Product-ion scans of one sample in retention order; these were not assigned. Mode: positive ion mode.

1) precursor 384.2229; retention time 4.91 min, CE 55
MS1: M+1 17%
67.004/347
70.066/986
73.029/594
81.071/463
84.082/627
89.060/606
91.055/491
120.081/365
123.117/333
130.066/437
145.050/497
179.086/862
202.108/353
202.988/999
203.000/880
296.969/337
301.088/425
304.865/799

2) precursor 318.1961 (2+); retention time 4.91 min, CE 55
58.042/200
63.368/137
70.066/181
71.324/135
73.029/896
81.071/176
84.082/163
89.060/999
107.049/138
112.619/136
120.058/208
120.081/155
122.055/145
123.117/155
130.065/996
145.050/221
202.108/191
304.875/129

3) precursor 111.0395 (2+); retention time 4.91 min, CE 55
55.055/301
68.953/999
68.998/174
69.071/226
70.943/212
84.081/181
86.993/225
93.070/188
95.061/214
96.531/669
100.025/346
100.441/186
105.004/848
105.537/331
106.004/345
107.026/195
202.141/678
202.153/524

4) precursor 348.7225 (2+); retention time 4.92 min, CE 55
58.066/312
70.066/313
73.029/455
84.081/405
89.060/999
91.055/346
120.081/317
130.065/262
160.055/457
179.085/908
202.659/691
208.055/466
226.066/376
236.050/690
277.113/251
304.877/475
324.122/415
325.127/503

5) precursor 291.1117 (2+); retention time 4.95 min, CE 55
56.966/239
70.066/758
72.081/262
86.097/848
91.055/356
97.008/239
98.061/300
99.044/346
120.081/840
130.065/363
138.034/999
138.057/279
144.081/253
160.052/486
176.086/430
210.333/295
245.144/350
301.086/342

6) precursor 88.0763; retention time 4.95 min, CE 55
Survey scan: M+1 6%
70.066/14
88.076/999

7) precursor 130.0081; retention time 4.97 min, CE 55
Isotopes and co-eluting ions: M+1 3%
60.987/68
78.998/269
97.008/999
120.024/246

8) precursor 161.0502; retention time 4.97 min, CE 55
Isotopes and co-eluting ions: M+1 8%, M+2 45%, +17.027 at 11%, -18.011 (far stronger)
56.966/49
91.055/44
97.008/97
118.065/74
120.024/104
138.034/999
161.050/141

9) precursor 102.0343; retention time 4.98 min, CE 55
60.987/95
78.998/287
97.008/999

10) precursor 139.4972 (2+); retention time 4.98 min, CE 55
55.055/268
56.966/698
58.943/191
63.006/206
68.242/194
68.253/195
69.034/558
74.097/214
94.066/402
97.065/213
98.898/217
116.967/999
116.972/431
120.082/210
174.985/879
195.503/196
210.685/226
269.033/198

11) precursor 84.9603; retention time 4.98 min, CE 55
56.050/55
56.966/938
71.953/236
84.960/999

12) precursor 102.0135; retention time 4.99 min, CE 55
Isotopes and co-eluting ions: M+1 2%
60.987/95
78.998/289
97.008/999

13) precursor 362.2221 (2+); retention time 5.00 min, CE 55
70.066/450
72.082/177
73.029/935
81.070/221
84.081/270
86.097/223
89.060/999
120.081/500
123.117/193
127.087/455
129.018/431
130.065/287
145.049/225
195.149/177
202.107/213
278.117/197
304.863/516
304.884/212

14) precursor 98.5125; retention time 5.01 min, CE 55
56.966/999
68.953/299
70.066/68

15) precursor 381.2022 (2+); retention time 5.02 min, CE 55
70.066/231
72.081/143
73.029/130
81.071/375
84.081/226
89.060/212
99.045/481
120.058/999
123.117/227
145.050/455
159.066/282
163.028/239
179.086/225
202.108/197
206.631/134
207.054/255
233.070/343
251.081/130

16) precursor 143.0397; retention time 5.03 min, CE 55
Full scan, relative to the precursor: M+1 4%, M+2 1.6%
56.966/100
59.047/73
72.938/112
78.998/385
84.960/160
97.008/783
114.130/85
120.024/999
138.034/362

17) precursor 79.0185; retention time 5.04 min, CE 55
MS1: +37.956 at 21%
53.003/43
56.966/999
60.987/72
67.511/112
68.012/41
76.516/183

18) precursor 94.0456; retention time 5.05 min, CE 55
55.019/114
55.055/125
59.029/102
67.055/307
71.030/225
80.891/131
80.932/216
80.953/89
91.002/999
92.000/224

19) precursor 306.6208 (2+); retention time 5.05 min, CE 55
55.055/242
70.066/288
72.082/999
81.071/165
91.055/208
120.081/278
130.065/342
160.055/250
185.024/163
197.084/155
205.332/281
221.060/178
230.096/161
235.034/337
244.112/325
279.023/174
304.876/167
324.121/203

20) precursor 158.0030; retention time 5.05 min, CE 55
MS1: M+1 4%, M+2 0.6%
78.998/378
97.008/999
106.992/406
120.024/70
125.003/599
130.008/46

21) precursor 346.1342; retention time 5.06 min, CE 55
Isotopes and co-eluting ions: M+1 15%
130.065/60
132.024/45
158.039/54
159.047/210
160.055/999
164.050/62
179.086/53
183.071/99
204.163/44
241.092/44
259.102/185
277.113/502
295.123/130
305.108/352
323.118/902
324.121/58
328.124/42
346.134/131

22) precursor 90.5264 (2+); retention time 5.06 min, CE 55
53.330/142
56.966/999
58.234/142
65.849/147
65.851/161
65.894/137
65.898/172
65.918/168
66.601/157
67.764/140
68.953/989
72.938/232
74.245/169
75.291/136
87.005/204
112.924/143
113.964/599
131.975/198

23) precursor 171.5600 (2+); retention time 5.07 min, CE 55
55.055/134
56.966/260
70.066/138
72.045/632
78.998/241
83.086/205
84.960/138
89.071/422
91.055/201
97.008/999
120.024/497
130.008/210
130.065/134
138.057/199
144.081/444
148.019/226
148.969/171
160.052/188

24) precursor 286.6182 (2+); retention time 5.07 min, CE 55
70.066/68
120.081/49
128.107/69
130.065/999
131.069/197
132.072/80
132.081/45
160.055/81
170.060/42
203.913/118
220.055/48
304.112/55
304.872/75

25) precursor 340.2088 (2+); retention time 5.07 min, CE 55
70.066/789
73.029/752
81.070/302
86.097/335
89.060/877
105.071/262
120.081/274
130.066/345
145.050/393
179.086/999
202.107/339
204.427/592
204.438/418
304.863/397
304.882/438
505.195/283
568.771/277
570.404/276

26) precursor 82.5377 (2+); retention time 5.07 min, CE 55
55.055/120
56.966/740
58.506/48
59.522/70
62.025/75
67.511/104
71.030/999
71.530/78
72.029/99
76.516/64
80.035/266
82.538/217
100.025/232
118.035/64
121.958/45
148.969/62

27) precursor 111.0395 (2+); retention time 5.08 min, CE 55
55.055/265
68.953/879
68.998/178
69.071/205
70.943/262
71.412/165
77.789/172
83.050/218
84.082/275
86.993/467
93.070/163
96.531/303
100.025/437
105.004/983
105.537/256
106.005/382
108.039/250
202.992/999

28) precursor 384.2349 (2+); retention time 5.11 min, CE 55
65.879/186
70.066/410
73.029/949
77.544/241
81.071/330
84.081/348
89.060/999
99.045/245
102.092/216
130.065/307
143.002/226
145.050/294
146.096/241
179.086/563
202.108/261
206.596/320
275.771/182
344.119/500

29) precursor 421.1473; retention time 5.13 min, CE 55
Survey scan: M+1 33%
70.066/999
84.081/419
86.097/382
130.065/446
167.106/360
178.078/376
179.086/937
180.996/304
296.356/320
312.049/348
376.346/379
409.672/360

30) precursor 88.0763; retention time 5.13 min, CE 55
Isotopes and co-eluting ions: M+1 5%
65.932/8
70.066/7
88.076/999

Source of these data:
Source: Bacteroides thetaiotaomicron
Acquired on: Thermo Q-Exactive HF
Material: microbial cells
Treatment: 13C-labelled inulin tracer
Strain: ATCC 29148
Time: 24 h
Method: Fmoc-derivatization-LC-HRMS
Study: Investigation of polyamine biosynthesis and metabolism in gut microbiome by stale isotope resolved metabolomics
